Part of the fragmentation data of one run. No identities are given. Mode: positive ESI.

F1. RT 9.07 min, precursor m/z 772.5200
772.521 10
770.575 7
672.542 6
627.531 11
604.539 9
600.502 11
599.498 9
577.526 10
427.155 6
415.212 7
354.891 7
340.799 7
339.287 8
216.921 6
195.002 65
185.079 7
184.071 100
146.980 11

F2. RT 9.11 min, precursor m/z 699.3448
445.230 4
385.229 4
366.143 3
339.284 4
338.106 19
337.103 100
306.855 3
184.072 14
164.920 4

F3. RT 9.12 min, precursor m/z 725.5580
725.565 10
667.476 12
666.540 5
666.481 6
542.479 6
492.354 6
410.785 6
381.109 6
367.129 5
366.135 17
365.134 100
364.812 9
337.271 7
337.101 15
216.921 16
190.014 5
146.985 5
139.049 7

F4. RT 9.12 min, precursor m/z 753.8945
697.482 53
621.393 26
615.816 32
613.557 34
611.535 27
579.524 45
578.522 100
542.987 24
392.285 31
389.290 30
362.922 29
349.256 27
339.289 25
337.099 49
233.172 36
217.164 28
184.069 76
164.011 37

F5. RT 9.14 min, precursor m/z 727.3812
725.548 5
719.429 4
668.487 3
666.485 7
615.347 4
543.491 7
542.508 8
542.483 8
483.175 3
386.263 4
366.138 14
366.108 3
365.135 100
339.287 5
337.267 4
337.231 4
337.097 14
146.983 4

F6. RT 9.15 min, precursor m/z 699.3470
385.232 4
339.285 4
338.107 18
337.103 100
184.071 18

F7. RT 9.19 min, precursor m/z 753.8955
750.540 36
698.477 45
697.480 100
579.509 27
578.532 33
454.347 28
389.315 28
367.265 28
361.269 88
331.231 29
291.180 31
270.983 33
247.834 43
216.921 27
184.073 83
175.131 27
147.012 34
146.982 38

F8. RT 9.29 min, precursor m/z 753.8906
750.602 48
734.576 34
697.479 100
679.459 29
624.633 30
616.402 29
505.303 31
476.347 29
389.303 64
365.136 41
361.273 71
337.098 66
273.204 42
233.183 35
216.920 57
184.128 34
184.077 63
175.135 28

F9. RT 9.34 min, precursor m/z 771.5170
771.514 12
768.534 6
711.475 7
631.560 6
603.530 8
600.493 4
587.487 7
580.548 5
578.512 13
577.526 4
565.513 5
195.000 62
184.074 100
162.955 7
146.980 11
123.114 8
120.966 5
81.071 4

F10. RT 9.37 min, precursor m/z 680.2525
366.136 21
365.135 100
339.107 5
338.106 11
337.103 52
243.098 4

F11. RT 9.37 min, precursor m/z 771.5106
771.511 18
711.487 8
603.527 7
599.495 10
587.504 11
578.526 9
577.518 11
565.511 11
443.127 7
365.135 10
340.293 7
286.221 7
195.002 100
185.986 7
185.074 7
184.072 77
146.985 7
115.076 8

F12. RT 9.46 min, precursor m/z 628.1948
608.592 11
371.099 22
359.027 30
357.058 21
356.074 27
355.067 100
341.013 11
299.061 49
287.007 10
286.014 10
285.013 27
281.046 10
267.004 15
226.954 10
226.047 12
225.045 25
224.066 10
223.060 13

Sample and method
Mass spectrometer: maXis
Study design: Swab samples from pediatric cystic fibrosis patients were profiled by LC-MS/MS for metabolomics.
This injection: method: maXis LC-MS/MS; run type: pooled QC
Title: Pediatric CF samples
